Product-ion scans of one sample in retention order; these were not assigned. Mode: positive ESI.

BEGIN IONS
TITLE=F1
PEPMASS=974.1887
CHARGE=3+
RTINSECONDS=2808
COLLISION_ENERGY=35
498.304 4
516.225 4
915.765 4
917.323 5
924.847 11
925.777 8
1073.449 10
1074.461 6
1100.091 3
1120.794 3
1203.541 100
1204.391 56
1217.318 5
1259.159 3
1259.830 3
1267.611 8
1268.338 13
1269.156 3
1318.651 8
1319.971 3
1331.958 3
1879.295 4
1973.853 16
1984.229 5
1986.147 3
1986.905 3
1993.729 12
1998.108 5
END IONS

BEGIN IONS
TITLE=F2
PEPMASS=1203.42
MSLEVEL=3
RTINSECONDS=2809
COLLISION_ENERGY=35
360.254 3
553.455 4
561.539 8
585.218 12
602.227 4
684.417 11
726.569 4
843.723 5
887.328 5
915.091 7
924.525 8
980.060 5
999.930 7
1008.681 13
1037.547 5
1056.514 8
1073.388 100
1074.511 28
1110.422 5
1119.234 5
1128.736 14
1129.814 4
1137.587 6
1146.683 9
1154.634 4
1165.007 7
1172.634 5
1185.531 6
END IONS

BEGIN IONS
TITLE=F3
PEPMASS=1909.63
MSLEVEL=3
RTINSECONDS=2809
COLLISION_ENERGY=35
1830.493 2
1837.994 5
1851.911 6
1878.282 100
1898.298 3
END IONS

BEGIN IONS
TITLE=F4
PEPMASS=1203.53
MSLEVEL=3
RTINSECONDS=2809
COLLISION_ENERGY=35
440.287 7
618.496 6
692.450 9
720.467 9
825.221 10
852.383 9
876.842 8
881.855 7
905.850 11
939.618 5
959.312 10
986.776 8
996.031 7
1008.094 7
1008.898 9
1014.048 7
1049.797 14
1055.312 9
1056.560 5
1065.950 6
1073.625 100
1074.539 43
1120.517 9
1138.027 54
1146.570 6
1164.829 10
1165.697 6
1172.648 5
END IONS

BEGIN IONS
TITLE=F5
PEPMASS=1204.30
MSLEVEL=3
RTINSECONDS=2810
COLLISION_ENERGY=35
440.662 9
492.527 14
506.272 8
684.377 16
749.454 8
776.250 8
792.035 18
813.652 13
825.963 12
903.506 12
910.651 11
916.293 15
1000.587 9
1009.598 11
1035.609 17
1056.278 14
1065.055 11
1073.525 99
1074.565 100
1075.401 21
1119.813 10
1124.203 16
1145.456 10
1146.988 26
1147.908 17
1165.903 13
1171.604 13
1186.272 23
END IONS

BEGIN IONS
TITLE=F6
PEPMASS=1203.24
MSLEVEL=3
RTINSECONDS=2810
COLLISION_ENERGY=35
556.393 5
574.150 6
602.056 7
607.506 7
720.529 11
726.581 3
733.466 6
747.986 5
777.784 11
785.426 5
794.787 13
852.389 6
875.380 5
905.809 5
1033.923 10
1053.569 4
1058.642 3
1073.412 100
1118.869 11
1120.430 15
1123.772 17
1128.745 18
1137.594 24
1146.563 10
1154.834 17
1164.946 21
1172.670 6
1185.298 11
END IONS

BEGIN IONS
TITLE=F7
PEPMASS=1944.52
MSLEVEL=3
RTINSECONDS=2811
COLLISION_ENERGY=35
1818.576 4
1829.918 3
1880.261 3
1881.752 8
1888.208 5
1888.978 9
1904.076 20
1905.565 2
1913.621 3
1921.460 19
1925.120 6
1927.724 3
1929.304 6
1931.483 21
1938.407 100
1941.434 6
END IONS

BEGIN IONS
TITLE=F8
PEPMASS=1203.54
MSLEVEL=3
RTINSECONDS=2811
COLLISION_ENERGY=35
553.434 11
737.536 15
800.529 21
813.963 11
823.816 36
828.570 18
841.510 12
853.403 15
893.800 14
906.577 19
914.377 12
924.390 14
943.372 12
950.861 13
957.456 28
1000.141 34
1008.841 40
1054.208 14
1064.729 15
1073.532 100
1074.572 47
1128.874 12
1137.834 21
1139.545 11
1146.543 25
1147.865 15
1165.055 14
1172.807 32
END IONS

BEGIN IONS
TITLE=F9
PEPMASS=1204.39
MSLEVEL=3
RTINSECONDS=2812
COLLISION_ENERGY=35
585.055 10
684.566 31
733.415 24
753.055 28
809.965 16
814.789 11
823.198 12
925.533 27
942.355 16
959.727 29
960.733 11
991.540 19
999.045 35
1009.979 11
1051.022 13
1051.725 13
1073.527 100
1074.609 95
1075.528 96
1110.713 26
1120.202 38
1129.246 32
1138.228 68
1138.938 65
1146.819 42
1149.599 15
1186.196 27
1186.801 36
END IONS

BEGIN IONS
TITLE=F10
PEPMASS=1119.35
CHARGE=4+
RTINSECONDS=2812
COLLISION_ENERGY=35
776.777 25
891.833 40
1034.766 38
1073.502 51
1074.509 16
1203.469 97
1247.816 26
1258.761 29
1259.617 18
1268.506 17
1318.208 22
1318.830 42
1375.044 34
1432.617 30
1433.360 19
1460.775 24
1461.497 39
1527.056 41
1562.882 16
1774.079 38
1906.221 29
1924.681 49
1939.666 29
1957.748 59
1963.118 20
1972.847 18
1973.615 100
1983.346 33
END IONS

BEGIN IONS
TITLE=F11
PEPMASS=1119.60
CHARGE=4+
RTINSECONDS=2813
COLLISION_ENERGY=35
776.714 44
863.167 22
882.774 18
891.785 50
1034.609 22
1048.309 18
1073.448 32
1074.499 18
1203.465 100
1204.167 29
1204.767 24
1247.585 39
1259.495 22
1267.870 35
1318.278 59
1319.276 49
1375.046 26
1375.870 19
1396.685 30
1432.598 24
1461.058 45
1461.895 47
1526.491 29
1900.777 37
1943.661 36
1944.935 22
1973.650 45
1977.528 20
END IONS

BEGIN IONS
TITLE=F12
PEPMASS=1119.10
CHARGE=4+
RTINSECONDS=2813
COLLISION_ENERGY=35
633.896 16
719.744 17
862.995 28
891.556 35
892.303 14
948.260 19
1034.765 19
1047.881 12
1073.471 44
1151.922 15
1203.414 100
1247.641 21
1258.828 13
1267.691 14
1318.551 64
1375.192 33
1396.187 20
1432.535 27
1461.250 74
1526.515 27
1527.295 16
1561.760 13
1871.062 14
1930.514 37
1952.313 14
1960.822 21
1970.531 23
1999.817 24
END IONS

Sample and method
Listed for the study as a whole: food metagenome, blank sample
MS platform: LTQ-FT (Thermo Fisher Scientific)
Run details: organism: food metagenome; food: Pork sausage Vienna
Title: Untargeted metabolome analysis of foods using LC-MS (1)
